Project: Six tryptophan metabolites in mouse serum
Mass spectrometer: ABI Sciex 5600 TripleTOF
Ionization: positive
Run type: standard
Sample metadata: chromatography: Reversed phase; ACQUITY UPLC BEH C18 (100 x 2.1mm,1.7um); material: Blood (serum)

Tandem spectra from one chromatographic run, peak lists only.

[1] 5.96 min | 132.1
• 132.0, 10
• 131.9, 21
• 114.0, 7
• 90.9, 9
• 90.9, 100
• 89.9, 14
• 73.9, 12
• 72.9, 41
• 71.9, 10
• 63.0, 5
• 62.9, 15
• 55.9, 11

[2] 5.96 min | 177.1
• 177.1, 26
• 177.1, 13
• 149.0, 26
• 149.0, 23
• 135.9, 17
• 135.9, 39
• 129.0, 44
• 117.9, 66
• 100.9, 14
• 97.0, 19
• 94.9, 44
• 89.9, 27
• 72.9, 97
• 55.9, 100

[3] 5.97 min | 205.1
• 205.1, 100
• 205.0, 50
• 163.9, 34
• 149.0, 21
• 130.9, 40
• 55.9, 20

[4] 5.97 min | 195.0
• 195.1, 100
• 195.1, 63
• 149.1, 97
• 120.1, 25
• 107.1, 31
• 77.0, 26

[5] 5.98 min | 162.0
• 162.1, 39
• 162.1, 96
• 144.1, 12
• 144.0, 48
• 116.1, 66
• 116.1, 15
• 116.0, 42
• 102.9, 11
• 99.0, 16
• 89.0, 20
• 73.0, 100
• 70.1, 25
• 63.0, 14
• 57.9, 15

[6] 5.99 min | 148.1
• 148.1, 69
• 61.9, 100
• 55.9, 63

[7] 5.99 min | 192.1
• 192.1, 100
• 146.1, 25
• 133.9, 24
• 128.1, 52
• 100.9, 31
• 56.9, 54
• 55.9, 55

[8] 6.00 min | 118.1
• 118.1, 84
• 89.9, 37
• 76.9, 16
• 72.9, 100
• 71.9, 35
• 59.1, 30
• 58.1, 82
• 56.9, 4
• 55.9, 41

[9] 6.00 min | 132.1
• 131.9, 27
• 114.0, 11
• 104.0, 6
• 90.9, 7
• 90.9, 100
• 89.9, 15
• 73.9, 14
• 72.9, 43
• 71.9, 10
• 62.9, 7
• 56.9, 4
• 55.9, 20
• 55.9, 5

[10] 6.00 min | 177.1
• 177.1, 40
• 159.0, 50
• 135.9, 60
• 129.0, 25
• 117.9, 71
• 105.1, 16
• 97.0, 71
• 94.9, 14
• 94.9, 32
• 89.9, 30
• 74.0, 17
• 72.9, 100
• 71.9, 29
• 55.9, 82

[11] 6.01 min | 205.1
• 148.9, 100
• 71.9, 23
• 55.9, 92

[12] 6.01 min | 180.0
• 139.0, 100
